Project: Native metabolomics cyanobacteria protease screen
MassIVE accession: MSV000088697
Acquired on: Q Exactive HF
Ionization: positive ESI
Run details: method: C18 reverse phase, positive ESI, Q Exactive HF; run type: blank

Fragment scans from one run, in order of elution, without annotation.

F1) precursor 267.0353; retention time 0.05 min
m=73.047 i=96
m=91.058 i=100
m=225.043 i=5
m=227.022 i=10
m=229.002 i=32
m=240.947 i=5
m=251.005 i=6
m=252.983 i=22
m=265.019 i=20
m=267.035 i=23

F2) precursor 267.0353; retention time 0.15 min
m=73.047 i=99
m=91.058 i=100
m=211.028 i=7
m=225.043 i=6
m=227.022 i=14
m=229.001 i=40
m=247.013 i=7
m=252.983 i=31
m=265.019 i=21
m=267.035 i=20

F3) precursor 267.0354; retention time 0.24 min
m=73.047 i=100
m=91.058 i=94
m=211.028 i=7
m=227.022 i=14
m=229.002 i=39
m=240.948 i=7
m=247.013 i=7
m=252.983 i=26
m=265.019 i=22
m=267.036 i=22

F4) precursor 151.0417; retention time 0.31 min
m=75.045 i=40
m=91.058 i=46
m=93.055 i=47
m=95.086 i=100
m=100.936 i=73
m=109.065 i=69
m=109.102 i=98
m=123.080 i=41
m=123.117 i=46
m=151.042 i=62

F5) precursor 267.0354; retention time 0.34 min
m=73.047 i=81
m=91.058 i=100
m=215.896 i=7
m=227.023 i=13
m=229.001 i=38
m=233.905 i=9
m=247.011 i=7
m=252.982 i=29
m=265.020 i=23
m=267.035 i=22

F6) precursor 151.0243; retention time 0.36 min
m=67.055 i=89
m=81.071 i=100
m=95.050 i=57
m=95.086 i=88
m=105.070 i=84
m=109.065 i=79
m=109.102 i=70
m=116.967 i=39
m=117.967 i=55
m=151.024 i=81

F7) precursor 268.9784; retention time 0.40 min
m=53.894 i=3
m=62.052 i=3
m=224.103 i=3
m=268.978 i=100

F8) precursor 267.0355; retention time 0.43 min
m=73.047 i=74
m=91.058 i=100
m=132.977 i=27
m=213.143 i=26
m=219.821 i=30
m=224.091 i=38
m=224.112 i=30
m=229.002 i=39
m=267.034 i=46

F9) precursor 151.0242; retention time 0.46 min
m=67.055 i=25
m=81.070 i=56
m=95.049 i=35
m=95.086 i=59
m=105.071 i=47
m=109.065 i=33
m=109.102 i=53
m=123.081 i=33
m=123.117 i=26
m=151.024 i=100

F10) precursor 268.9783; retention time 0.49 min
m=57.071 i=3
m=74.881 i=3
m=170.005 i=3
m=202.963 i=2
m=268.978 i=100

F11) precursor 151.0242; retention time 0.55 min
m=67.055 i=29
m=81.070 i=38
m=93.054 i=18
m=95.086 i=49
m=105.070 i=32
m=107.086 i=30
m=109.065 i=49
m=109.101 i=39
m=123.080 i=36
m=151.024 i=100

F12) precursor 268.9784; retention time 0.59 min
m=52.939 i=2
m=72.005 i=2
m=217.855 i=12
m=245.003 i=2
m=258.243 i=2
m=268.978 i=100

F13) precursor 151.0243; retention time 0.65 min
m=81.070 i=30
m=95.086 i=41
m=105.071 i=47
m=107.086 i=21
m=109.066 i=27
m=109.102 i=28
m=117.966 i=24
m=123.080 i=35
m=133.065 i=24
m=151.024 i=100

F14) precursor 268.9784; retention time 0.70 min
m=50.362 i=2
m=53.668 i=2
m=66.811 i=2
m=89.574 i=3
m=114.443 i=3
m=217.877 i=10
m=268.978 i=100

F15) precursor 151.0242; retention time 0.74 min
m=60.010 i=14
m=73.047 i=15
m=81.070 i=28
m=95.086 i=43
m=105.070 i=33
m=109.065 i=33
m=117.966 i=17
m=123.045 i=21
m=123.080 i=23
m=151.024 i=100

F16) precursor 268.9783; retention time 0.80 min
m=59.001 i=2
m=101.969 i=2
m=141.971 i=2
m=159.112 i=3
m=223.021 i=3
m=245.887 i=4
m=268.978 i=100

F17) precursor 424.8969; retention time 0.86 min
m=56.922 i=3
m=90.977 i=100
m=99.978 i=4
m=160.976 i=4
m=220.934 i=50
m=224.126 i=6
m=236.758 i=4
m=288.921 i=14

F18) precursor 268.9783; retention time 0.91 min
m=82.923 i=3
m=113.059 i=2
m=156.948 i=2
m=224.133 i=3
m=266.997 i=3
m=268.978 i=100

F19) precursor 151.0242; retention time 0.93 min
m=67.055 i=24
m=81.070 i=25
m=95.050 i=19
m=95.086 i=48
m=105.070 i=40
m=109.065 i=37
m=109.101 i=28
m=123.080 i=27
m=128.019 i=22
m=151.024 i=100

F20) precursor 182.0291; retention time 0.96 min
m=80.946 i=7
m=98.956 i=4
m=116.966 i=15
m=130.982 i=20
m=144.001 i=5
m=144.998 i=11
m=154.982 i=2
m=156.997 i=8
m=159.013 i=100
m=175.008 i=4

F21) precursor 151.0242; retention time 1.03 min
m=61.012 i=44
m=73.048 i=45
m=81.070 i=43
m=91.058 i=100
m=95.086 i=79
m=105.070 i=46
m=107.086 i=39
m=109.065 i=57
m=123.081 i=43
m=151.024 i=72

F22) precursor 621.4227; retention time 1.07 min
m=74.097 i=100
m=147.186 i=10
m=183.162 i=56
m=185.159 i=12
m=303.322 i=2

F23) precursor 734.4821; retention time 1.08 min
m=74.097 i=100
m=75.100 i=2
m=147.186 i=13
m=183.162 i=58
m=184.166 i=2
m=185.159 i=56
m=294.226 i=5
m=303.324 i=4
m=403.288 i=2
m=405.288 i=2

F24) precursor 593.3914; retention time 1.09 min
m=73.047 i=6
m=74.097 i=100
m=91.058 i=13
m=147.185 i=13
m=183.162 i=53
m=185.159 i=11
m=239.095 i=4
m=285.010 i=9
m=299.064 i=4
m=303.310 i=5

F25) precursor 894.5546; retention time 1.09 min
m=74.097 i=78
m=147.186 i=16
m=183.162 i=100
m=185.159 i=37
m=292.230 i=6
m=294.228 i=5
m=303.324 i=4
m=401.293 i=17
m=403.291 i=27
m=405.288 i=7

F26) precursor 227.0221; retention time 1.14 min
m=69.071 i=21
m=86.097 i=94
m=216.894 i=19
m=221.904 i=30
m=227.021 i=100

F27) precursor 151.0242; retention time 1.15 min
m=73.047 i=36
m=81.070 i=24
m=86.982 i=18
m=91.058 i=49
m=95.049 i=24
m=95.086 i=27
m=109.065 i=33
m=109.101 i=27
m=123.080 i=33
m=151.024 i=100

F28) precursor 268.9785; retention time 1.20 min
m=55.933 i=3
m=69.070 i=3
m=91.870 i=3
m=268.978 i=100

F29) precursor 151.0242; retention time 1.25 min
m=67.055 i=27
m=81.070 i=23
m=89.060 i=23
m=95.049 i=33
m=95.086 i=37
m=109.065 i=30
m=109.102 i=39
m=123.080 i=25
m=123.116 i=22
m=151.024 i=100

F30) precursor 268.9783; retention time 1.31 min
m=51.074 i=3
m=54.445 i=3
m=56.393 i=3
m=268.978 i=100

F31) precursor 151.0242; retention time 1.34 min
m=65.947 i=21
m=67.055 i=40
m=81.071 i=25
m=93.071 i=24
m=95.086 i=49
m=105.070 i=24
m=109.065 i=47
m=109.101 i=27
m=123.081 i=29
m=151.024 i=100

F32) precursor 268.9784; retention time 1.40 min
m=57.071 i=4
m=57.913 i=4
m=80.902 i=3
m=82.086 i=4
m=227.285 i=4
m=266.999 i=4
m=268.978 i=100

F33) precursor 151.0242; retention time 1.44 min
m=67.055 i=30
m=81.070 i=44
m=95.049 i=33
m=95.086 i=34
m=105.070 i=38
m=109.065 i=36
m=109.102 i=27
m=151.024 i=100

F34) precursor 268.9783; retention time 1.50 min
m=74.097 i=6
m=77.003 i=3
m=108.085 i=3
m=220.195 i=7
m=220.216 i=4
m=268.978 i=100

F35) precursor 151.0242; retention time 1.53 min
m=67.055 i=25
m=73.047 i=34
m=81.070 i=40
m=93.071 i=27
m=95.050 i=22
m=95.086 i=55
m=105.070 i=35
m=109.065 i=36
m=109.102 i=34
m=151.024 i=100

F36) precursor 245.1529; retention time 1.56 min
m=70.927 i=7
m=74.097 i=100
m=125.897 i=7
m=216.891 i=12
m=224.139 i=11

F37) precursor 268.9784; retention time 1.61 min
m=103.903 i=4
m=145.028 i=3
m=167.959 i=3
m=206.163 i=3
m=224.116 i=4
m=268.978 i=100

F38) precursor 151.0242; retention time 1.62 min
m=54.070 i=17
m=72.919 i=17
m=81.070 i=28
m=95.049 i=34
m=95.086 i=46
m=105.070 i=29
m=109.065 i=34
m=109.101 i=31
m=123.081 i=20
m=151.024 i=100

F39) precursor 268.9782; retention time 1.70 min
m=52.662 i=3
m=79.495 i=3
m=80.495 i=3
m=158.599 i=3
m=162.416 i=3
m=175.389 i=3
m=224.145 i=5
m=266.996 i=4
m=268.978 i=100

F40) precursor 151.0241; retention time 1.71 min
m=67.055 i=24
m=75.027 i=31
m=81.070 i=40
m=95.086 i=62
m=105.070 i=35
m=107.086 i=28
m=109.065 i=37
m=109.101 i=25
m=117.966 i=32
m=151.023 i=100

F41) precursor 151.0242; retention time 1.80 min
m=85.117 i=19
m=95.050 i=26
m=109.065 i=32
m=109.101 i=20
m=123.082 i=23
m=136.872 i=22
m=151.024 i=100

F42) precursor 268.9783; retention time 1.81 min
m=61.327 i=3
m=78.132 i=3
m=151.877 i=4
m=167.408 i=3
m=224.133 i=7
m=268.978 i=100

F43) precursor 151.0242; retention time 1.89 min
m=67.055 i=26
m=81.070 i=42
m=93.071 i=25
m=95.086 i=43
m=105.071 i=29
m=109.065 i=32
m=109.102 i=26
m=117.966 i=30
m=123.080 i=25
m=151.024 i=100

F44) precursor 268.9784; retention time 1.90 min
m=101.154 i=3
m=140.687 i=4
m=145.736 i=4
m=161.695 i=4
m=267.000 i=4
m=268.978 i=100

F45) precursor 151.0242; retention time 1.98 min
m=53.058 i=17
m=81.070 i=38
m=95.086 i=45
m=105.070 i=31
m=109.065 i=31
m=109.101 i=26
m=123.080 i=34
m=151.024 i=100

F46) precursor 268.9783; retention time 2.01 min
m=57.020 i=3
m=79.947 i=3
m=224.134 i=5
m=268.978 i=100

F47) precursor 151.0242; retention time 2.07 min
m=67.055 i=21
m=81.070 i=28
m=95.049 i=23
m=95.086 i=48
m=105.070 i=28
m=109.065 i=31
m=109.102 i=33
m=123.081 i=38
m=128.020 i=25
m=151.024 i=100

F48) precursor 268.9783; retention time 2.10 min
m=69.028 i=4
m=165.120 i=4
m=220.009 i=3
m=224.128 i=6
m=268.978 i=100

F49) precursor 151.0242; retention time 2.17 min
m=81.034 i=21
m=81.071 i=37
m=95.086 i=50
m=109.065 i=39
m=123.081 i=32
m=125.019 i=24
m=151.025 i=100

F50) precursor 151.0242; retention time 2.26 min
m=81.071 i=42
m=95.049 i=37
m=95.086 i=54
m=105.070 i=43
m=109.065 i=46
m=109.101 i=30
m=117.967 i=32
m=123.080 i=31
m=133.102 i=33
m=151.024 i=100

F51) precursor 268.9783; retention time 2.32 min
m=203.255 i=3
m=224.147 i=3
m=266.998 i=4
m=268.978 i=100

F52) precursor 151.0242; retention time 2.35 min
m=78.924 i=17
m=81.070 i=22
m=93.054 i=17
m=95.086 i=32
m=105.071 i=23
m=109.065 i=35
m=109.101 i=24
m=117.966 i=19
m=123.080 i=23
m=151.024 i=100

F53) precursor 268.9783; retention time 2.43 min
m=69.070 i=4
m=88.971 i=3
m=106.118 i=3
m=224.146 i=4
m=228.126 i=3
m=268.978 i=100

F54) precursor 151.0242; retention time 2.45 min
m=67.055 i=30
m=81.070 i=36
m=95.050 i=21
m=95.086 i=53
m=105.070 i=47
m=107.086 i=23
m=109.065 i=49
m=109.102 i=31
m=123.081 i=30
m=151.024 i=100

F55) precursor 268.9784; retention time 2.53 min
m=55.066 i=3
m=59.042 i=3
m=112.023 i=4
m=129.852 i=3
m=198.863 i=3
m=224.131 i=4
m=224.152 i=4
m=266.999 i=6
m=268.978 i=100

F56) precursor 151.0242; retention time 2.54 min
m=81.070 i=50
m=95.049 i=64
m=95.086 i=68
m=109.065 i=78
m=116.967 i=42
m=123.080 i=40
m=128.019 i=47
m=151.024 i=100

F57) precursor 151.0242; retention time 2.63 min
m=81.070 i=28
m=95.086 i=52
m=99.005 i=22
m=105.070 i=31
m=109.065 i=26
m=117.966 i=29
m=123.081 i=33
m=151.025 i=100

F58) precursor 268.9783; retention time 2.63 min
m=63.806 i=3
m=78.025 i=3
m=89.373 i=3
m=165.706 i=3
m=178.193 i=3
m=268.978 i=100

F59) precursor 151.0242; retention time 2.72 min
m=67.055 i=20
m=81.070 i=24
m=91.872 i=18
m=95.086 i=53
m=105.070 i=30
m=109.065 i=29
m=109.101 i=22
m=117.966 i=27
m=123.081 i=22
m=151.024 i=100

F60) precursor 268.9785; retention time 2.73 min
m=101.886 i=2
m=132.943 i=3
m=136.094 i=3
m=169.181 i=3
m=198.818 i=3
m=203.041 i=3
m=224.129 i=3
m=224.152 i=4
m=268.978 i=100

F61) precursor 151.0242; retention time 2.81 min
m=65.888 i=18
m=81.946 i=22
m=93.037 i=20
m=95.086 i=49
m=105.070 i=23
m=109.065 i=25
m=109.101 i=29
m=151.024 i=100

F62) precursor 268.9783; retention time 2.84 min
m=147.836 i=3
m=224.142 i=5
m=229.913 i=3
m=268.978 i=100

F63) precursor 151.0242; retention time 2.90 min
m=67.055 i=46
m=81.070 i=33
m=89.896 i=24
m=95.086 i=50
m=105.070 i=42
m=107.086 i=28
m=109.065 i=36
m=109.102 i=23
m=123.081 i=40
m=151.024 i=100

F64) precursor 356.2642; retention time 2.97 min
m=57.071 i=6
m=73.047 i=10
m=74.097 i=100
m=89.060 i=4
m=91.058 i=20
m=220.201 i=4
m=269.978 i=3
m=285.011 i=5
m=286.009 i=11
m=303.311 i=1

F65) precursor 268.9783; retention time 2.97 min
m=57.070 i=4
m=140.079 i=3
m=224.140 i=4
m=268.978 i=100

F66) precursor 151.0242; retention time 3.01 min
m=67.055 i=30
m=81.070 i=35
m=95.086 i=60
m=107.086 i=23
m=109.065 i=37
m=109.101 i=29
m=111.129 i=23
m=133.065 i=23
m=151.025 i=100

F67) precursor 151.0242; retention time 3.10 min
m=81.070 i=32
m=95.086 i=25
m=105.071 i=44
m=107.087 i=21
m=109.065 i=23
m=117.966 i=22
m=123.081 i=24
m=133.102 i=21
m=151.024 i=100

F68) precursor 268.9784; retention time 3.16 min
m=129.084 i=3
m=130.900 i=4
m=224.139 i=5
m=268.977 i=100

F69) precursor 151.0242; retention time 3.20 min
m=74.890 i=16
m=81.070 i=25
m=95.086 i=26
m=105.070 i=24
m=109.065 i=52
m=151.024 i=100

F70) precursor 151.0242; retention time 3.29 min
m=69.047 i=17
m=81.070 i=39
m=95.086 i=33
m=105.070 i=24
m=109.065 i=36
m=109.101 i=20
m=123.080 i=19
m=151.024 i=100

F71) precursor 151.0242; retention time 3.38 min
m=77.030 i=25
m=79.055 i=34
m=81.070 i=34
m=95.086 i=51
m=98.029 i=22
m=105.070 i=35
m=109.065 i=58
m=109.101 i=37
m=123.081 i=33
m=151.024 i=100

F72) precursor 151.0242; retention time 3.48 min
m=60.013 i=25
m=81.071 i=33
m=95.086 i=56
m=109.065 i=39
m=109.102 i=36
m=123.081 i=44
m=151.024 i=100

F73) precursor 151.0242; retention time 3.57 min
m=66.030 i=26
m=71.038 i=25
m=81.070 i=69
m=95.085 i=60
m=105.071 i=30
m=109.065 i=50
m=117.966 i=33
m=123.081 i=50
m=151.024 i=100

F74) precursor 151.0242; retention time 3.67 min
m=81.070 i=33
m=95.050 i=30
m=95.086 i=27
m=97.934 i=16
m=109.065 i=31
m=123.081 i=27
m=140.983 i=19
m=151.024 i=100

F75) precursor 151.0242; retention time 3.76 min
m=67.055 i=33
m=81.070 i=52
m=95.086 i=31
m=95.096 i=22
m=107.086 i=23
m=109.065 i=45
m=117.967 i=27
m=123.080 i=32
m=128.990 i=23
m=151.024 i=100

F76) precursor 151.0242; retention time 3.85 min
m=81.071 i=29
m=95.086 i=40
m=105.071 i=40
m=109.065 i=45
m=123.081 i=48
m=151.024 i=100

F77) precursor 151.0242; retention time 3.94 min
m=81.071 i=27
m=95.049 i=21
m=109.065 i=26
m=116.967 i=19
m=123.081 i=21
m=133.066 i=20
m=151.024 i=100

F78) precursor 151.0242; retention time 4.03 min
m=67.055 i=34
m=81.071 i=31
m=91.005 i=22
m=95.050 i=31
m=95.086 i=39
m=105.070 i=28
m=109.065 i=42
m=123.081 i=33
m=136.088 i=26
m=151.024 i=100

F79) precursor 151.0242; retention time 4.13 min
m=54.945 i=22
m=81.070 i=33
m=95.050 i=25
m=95.086 i=34
m=105.070 i=41
m=109.065 i=44
m=109.101 i=41
m=123.080 i=27
m=133.064 i=23
m=151.024 i=100

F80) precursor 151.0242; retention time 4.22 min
m=75.026 i=23
m=81.070 i=40
m=95.086 i=35
m=105.070 i=27
m=109.102 i=32
m=110.919 i=20
m=123.081 i=21
m=151.024 i=100

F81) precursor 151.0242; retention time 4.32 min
m=81.070 i=47
m=95.086 i=54
m=105.004 i=25
m=105.070 i=30
m=107.085 i=28
m=109.065 i=41
m=117.932 i=29
m=117.966 i=46
m=123.080 i=60
m=151.024 i=100

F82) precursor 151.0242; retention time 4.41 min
m=79.066 i=19
m=81.070 i=30
m=90.006 i=23
m=95.049 i=22
m=109.065 i=50
m=109.101 i=50
m=123.080 i=28
m=151.025 i=100

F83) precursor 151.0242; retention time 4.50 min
m=75.026 i=26
m=95.086 i=50
m=105.071 i=31
m=109.065 i=39
m=109.101 i=24
m=123.080 i=35
m=151.024 i=100

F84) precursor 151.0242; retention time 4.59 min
m=62.995 i=20
m=81.070 i=30
m=81.090 i=21
m=95.086 i=48
m=105.070 i=43
m=109.065 i=29
m=109.101 i=21
m=123.081 i=44
m=151.024 i=100

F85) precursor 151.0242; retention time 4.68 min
m=95.086 i=41
m=105.070 i=25
m=109.065 i=50
m=123.080 i=29
m=151.024 i=100

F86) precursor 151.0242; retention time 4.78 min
m=81.070 i=30
m=95.086 i=32
m=105.071 i=26
m=109.065 i=36
m=109.101 i=33
m=117.966 i=31
m=123.080 i=36
m=138.064 i=23
m=151.025 i=100

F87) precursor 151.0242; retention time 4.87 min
m=67.055 i=22
m=81.070 i=26
m=95.050 i=25
m=95.086 i=22
m=100.024 i=21
m=105.070 i=23
m=109.065 i=36
m=109.101 i=33
m=123.044 i=22
m=151.024 i=100

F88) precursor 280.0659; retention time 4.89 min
m=73.047 i=47
m=89.904 i=5
m=91.058 i=48
m=217.160 i=7
m=217.186 i=25
m=225.043 i=10
m=229.001 i=6
m=265.021 i=20
m=266.999 i=100
m=268.980 i=6

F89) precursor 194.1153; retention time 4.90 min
m=58.066 i=12
m=79.920 i=3
m=84.966 i=3
m=135.044 i=35
m=141.970 i=7
m=149.060 i=5
m=170.973 i=3
m=188.925 i=8
m=194.116 i=100

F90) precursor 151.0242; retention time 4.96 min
m=81.070 i=29
m=95.086 i=30
m=109.065 i=35
m=109.101 i=28
m=123.081 i=38
m=151.025 i=100

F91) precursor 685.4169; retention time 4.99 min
m=57.071 i=12
m=73.047 i=11
m=74.097 i=100
m=91.058 i=21
m=167.054 i=7
m=225.043 i=8
m=303.328 i=14
m=359.030 i=9
m=360.030 i=10
m=532.370 i=10

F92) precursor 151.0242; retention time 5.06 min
m=65.054 i=19
m=67.055 i=26
m=81.070 i=23
m=95.086 i=36
m=105.070 i=41
m=109.065 i=35
m=112.854 i=25
m=123.043 i=22
m=123.081 i=23
m=151.024 i=100

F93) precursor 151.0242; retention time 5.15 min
m=81.071 i=30
m=95.086 i=36
m=105.070 i=37
m=109.065 i=34
m=109.102 i=23
m=123.081 i=27
m=148.070 i=21
m=151.024 i=100

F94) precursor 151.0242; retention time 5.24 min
m=70.009 i=19
m=81.070 i=27
m=95.086 i=33
m=105.070 i=24
m=109.065 i=39
m=123.080 i=23
m=151.025 i=100

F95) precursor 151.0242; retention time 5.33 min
m=81.071 i=21
m=90.954 i=21
m=95.049 i=27
m=95.086 i=52
m=105.070 i=29
m=109.065 i=23
m=109.101 i=22
m=112.122 i=20
m=151.024 i=100

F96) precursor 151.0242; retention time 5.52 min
m=67.055 i=38
m=81.070 i=39
m=95.086 i=71
m=105.070 i=71
m=109.065 i=84
m=123.081 i=55
m=128.019 i=42
m=151.024 i=100

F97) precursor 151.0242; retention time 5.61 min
m=59.022 i=17
m=81.070 i=22
m=93.071 i=25
m=95.086 i=26
m=98.028 i=20
m=105.070 i=22
m=109.065 i=32
m=128.020 i=19
m=129.061 i=20
m=151.024 i=100

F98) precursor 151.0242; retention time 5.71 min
m=51.001 i=22
m=81.070 i=30
m=95.086 i=34
m=109.065 i=33
m=123.080 i=33
m=128.019 i=33
m=148.978 i=21
m=151.024 i=100

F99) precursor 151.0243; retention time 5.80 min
m=81.070 i=39
m=95.049 i=32
m=95.086 i=57
m=105.071 i=46
m=109.065 i=63
m=109.101 i=38
m=133.102 i=31
m=151.024 i=100

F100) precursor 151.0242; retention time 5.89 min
m=76.040 i=36
m=81.070 i=84
m=95.086 i=66
m=105.070 i=45
m=109.065 i=71
m=123.081 i=56
m=123.118 i=43
m=151.024 i=100
